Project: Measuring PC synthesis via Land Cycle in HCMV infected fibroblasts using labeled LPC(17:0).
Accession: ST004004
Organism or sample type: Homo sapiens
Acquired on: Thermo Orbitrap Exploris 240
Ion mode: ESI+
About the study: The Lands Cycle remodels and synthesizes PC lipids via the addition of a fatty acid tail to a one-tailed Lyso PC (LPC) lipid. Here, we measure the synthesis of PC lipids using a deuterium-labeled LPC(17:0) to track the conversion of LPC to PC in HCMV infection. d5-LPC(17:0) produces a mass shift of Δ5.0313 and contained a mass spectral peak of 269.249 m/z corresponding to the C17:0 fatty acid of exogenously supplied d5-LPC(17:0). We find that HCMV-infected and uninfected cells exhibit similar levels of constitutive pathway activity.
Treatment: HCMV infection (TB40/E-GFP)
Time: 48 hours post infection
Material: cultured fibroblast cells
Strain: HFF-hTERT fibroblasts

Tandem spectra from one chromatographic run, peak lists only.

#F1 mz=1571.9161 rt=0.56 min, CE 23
467.7416: 86, 463.7848: 86
369.9401: 78, 264.1186: 77
263.5060: 78, 228.9665: 100

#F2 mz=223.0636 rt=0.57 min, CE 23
223.0636: 100, 205.1104: 17
203.0624: 15

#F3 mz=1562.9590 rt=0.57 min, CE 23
447.3484: 40, 366.4476: 51
305.4739: 37, 228.9698: 100
222.6947: 42

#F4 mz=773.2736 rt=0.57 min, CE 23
564.3869: 14, 330.1061: 16
290.8442: 14, 234.2637: 16
228.9619: 100, 194.8933: 16
125.8376: 15, 88.9780: 18

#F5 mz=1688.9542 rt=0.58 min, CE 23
1575.3267: 91, 1189.3662: 100
872.3594: 89, 313.0409: 86
228.9694: 91, 155.1830: 77

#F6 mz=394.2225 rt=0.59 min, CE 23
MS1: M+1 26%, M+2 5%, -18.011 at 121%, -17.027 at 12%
334.3112: 19, 268.1855: 21
228.9683: 100, 196.7643: 18
192.1176: 18, 145.9076: 16

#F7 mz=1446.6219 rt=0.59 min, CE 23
1062.9053: 65, 787.9384: 55
743.3333: 59, 558.1964: 67
445.2661: 52, 443.3050: 57
379.1119: 52, 359.1586: 69
307.2990: 52, 228.9661: 100
202.0890: 86, 168.9303: 63

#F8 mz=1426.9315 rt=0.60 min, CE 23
1371.2599: 97, 806.5574: 88
647.0472: 82, 520.2699: 100

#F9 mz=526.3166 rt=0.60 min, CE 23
497.0814: 59, 453.8106: 53
307.2479: 55, 256.2036: 47
217.0211: 60, 202.0891: 100
202.0658: 85, 166.1829: 59
152.9249: 50, 65.9765: 57

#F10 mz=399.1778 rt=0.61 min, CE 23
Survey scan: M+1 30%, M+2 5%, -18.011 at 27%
399.1777: 100, 223.8986: 2
202.0658: 4, 152.0874: 2
147.0903: 2, 84.1163: 2
83.1097: 2

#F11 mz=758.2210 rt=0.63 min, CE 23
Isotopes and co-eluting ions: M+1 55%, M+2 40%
726.0102: 6, 503.1066: 52
429.0890: 67, 415.0366: 51
361.9167: 6, 359.0279: 40
355.0698: 53, 341.0179: 11
299.0613: 100, 295.1044: 7
281.0505: 35, 239.0953: 22
228.9644: 12, 225.0434: 16
221.0847: 20, 202.0890: 10
156.8197: 5, 149.1022: 5
149.0448: 16, 126.0863: 5
96.0769: 6, 89.0740: 5

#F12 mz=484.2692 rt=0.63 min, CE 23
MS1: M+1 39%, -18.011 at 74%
484.2762: 100, 399.2831: 32
382.3943: 35, 229.9988: 34
214.0776: 32, 88.9784: 46
72.0461: 28, 55.9710: 33

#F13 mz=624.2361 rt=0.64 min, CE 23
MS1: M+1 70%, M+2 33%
318.3495: 78, 262.4995: 64
228.9605: 100, 142.3827: 63
128.8932: 65, 110.8364: 74
74.4288: 62, 70.7370: 74

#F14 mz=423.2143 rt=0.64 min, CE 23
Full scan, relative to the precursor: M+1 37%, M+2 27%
423.2144: 100, 228.9643: 15
173.2126: 6, 166.0953: 6
83.9156: 5

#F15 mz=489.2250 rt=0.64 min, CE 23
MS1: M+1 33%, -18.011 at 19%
489.2248: 100, 417.8814: 5
245.0153: 5, 228.9711: 11
228.9583: 8, 228.9380: 5
214.9413: 5, 190.0194: 5
153.9345: 5, 146.8369: 5
120.1294: 4

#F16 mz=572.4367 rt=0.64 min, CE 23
249.3123: 53, 202.0657: 100
200.1840: 60, 158.8947: 57
146.1480: 56, 81.0878: 58
66.0820: 47

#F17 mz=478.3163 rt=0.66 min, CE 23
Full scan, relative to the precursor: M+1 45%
333.3327: 50, 297.0433: 44
228.9679: 100, 137.9210: 44

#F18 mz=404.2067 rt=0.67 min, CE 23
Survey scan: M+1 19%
271.3765: 92, 255.5503: 94
249.3905: 88, 182.5363: 86
131.6430: 91, 122.4573: 84
103.2895: 100, 95.9517: 84
89.3978: 83, 78.1226: 92
64.4705: 85, 64.2072: 90
58.4883: 87

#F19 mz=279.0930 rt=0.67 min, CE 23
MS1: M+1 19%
279.0934: 100, 254.2191: 5
228.9689: 6, 222.0264: 5
95.8716: 5

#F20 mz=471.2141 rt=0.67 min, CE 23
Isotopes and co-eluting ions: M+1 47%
471.2134: 100, 441.9138: 13
189.0624: 11, 133.8986: 13
99.1157: 13

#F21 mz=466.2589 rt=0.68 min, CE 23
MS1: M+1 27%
271.9554: 89, 157.0991: 82
153.9280: 83, 114.1558: 95
108.1167: 86, 88.9787: 100

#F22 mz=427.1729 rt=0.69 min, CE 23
427.1729: 100, 287.1483: 19
244.9433: 21, 221.2382: 17
202.0889: 32, 127.8663: 19
67.9266: 19

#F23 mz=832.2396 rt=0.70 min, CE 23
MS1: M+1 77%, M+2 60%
732.2994: 8, 682.3202: 9
501.0112: 7, 498.3150: 7
429.0891: 17, 415.0356: 11
391.0797: 9, 390.7410: 8
355.0700: 100, 299.0610: 17
281.0516: 13, 239.0949: 9
228.9695: 9, 225.2849: 7
221.0857: 11, 202.0888: 12

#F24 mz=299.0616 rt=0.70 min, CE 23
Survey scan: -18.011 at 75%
299.0647: 79, 202.0658: 100
194.8117: 65, 172.0668: 63
113.8410: 60, 58.9623: 70

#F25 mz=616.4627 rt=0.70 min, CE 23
275.2728: 87, 194.3302: 86
162.6339: 85, 153.9406: 94
144.3979: 100, 142.3560: 80
91.3473: 71, 68.5259: 86

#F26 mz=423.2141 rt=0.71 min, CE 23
414.3059: 84, 340.8187: 91
307.8296: 100, 162.1890: 88
157.8122: 82, 147.0041: 87
66.0866: 77

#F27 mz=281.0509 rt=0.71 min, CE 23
281.0512: 100, 228.9721: 33
72.9660: 31

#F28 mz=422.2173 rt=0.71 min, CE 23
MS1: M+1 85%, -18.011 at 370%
408.8623: 57, 228.9596: 79
202.0889: 100, 200.8017: 60
185.9873: 55, 92.9783: 58
53.9304: 50

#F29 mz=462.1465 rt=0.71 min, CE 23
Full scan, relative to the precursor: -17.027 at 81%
386.2947: 92, 322.7126: 100
228.9679: 89, 144.0962: 92
103.9251: 86, 88.9785: 93
75.0290: 87, 55.9293: 95
50.0783: 88

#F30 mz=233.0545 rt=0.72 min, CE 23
233.0544: 100, 228.9648: 25
144.8793: 12, 88.9781: 17
53.0562: 15

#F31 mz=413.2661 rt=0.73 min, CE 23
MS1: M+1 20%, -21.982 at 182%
413.2653: 100, 352.2525: 17
259.8090: 16, 229.1001: 16
228.9623: 32, 88.9509: 19
84.9378: 15, 66.9940: 15
51.0570: 15

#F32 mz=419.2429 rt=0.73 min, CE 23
304.2299: 88, 222.8612: 84
219.7620: 82, 165.8952: 85
78.9785: 100

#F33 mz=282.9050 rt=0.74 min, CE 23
255.1289: 72, 228.9650: 100
76.0515: 78, 66.9623: 66

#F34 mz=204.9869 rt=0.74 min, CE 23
204.9869: 100, 169.1541: 10
76.0570: 11

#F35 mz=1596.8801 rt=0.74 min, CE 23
1314.7137: 16, 781.6148: 15
363.4987: 15, 298.2376: 15
228.9701: 100, 207.7807: 15
183.3374: 15, 156.3509: 16

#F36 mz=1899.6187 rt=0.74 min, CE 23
1429.7079: 84, 1424.0197: 100
1139.5048: 89, 796.0298: 68
473.8072: 91, 423.0109: 79
246.9115: 70, 157.8578: 87

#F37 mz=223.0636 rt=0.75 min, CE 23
223.0637: 100, 122.8413: 20
111.0001: 17

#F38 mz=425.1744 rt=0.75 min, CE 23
425.1735: 100, 353.6877: 40
228.9682: 71, 98.1185: 41
92.0402: 36, 65.0513: 33

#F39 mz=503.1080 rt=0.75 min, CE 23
415.0381: 62, 299.0622: 34
281.0508: 39, 213.2583: 20
202.0775: 100, 149.0450: 26
55.0026: 24

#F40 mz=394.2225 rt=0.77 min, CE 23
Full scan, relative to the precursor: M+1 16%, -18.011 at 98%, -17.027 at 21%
355.0400: 10, 228.9656: 100
202.0779: 55, 50.0316: 11
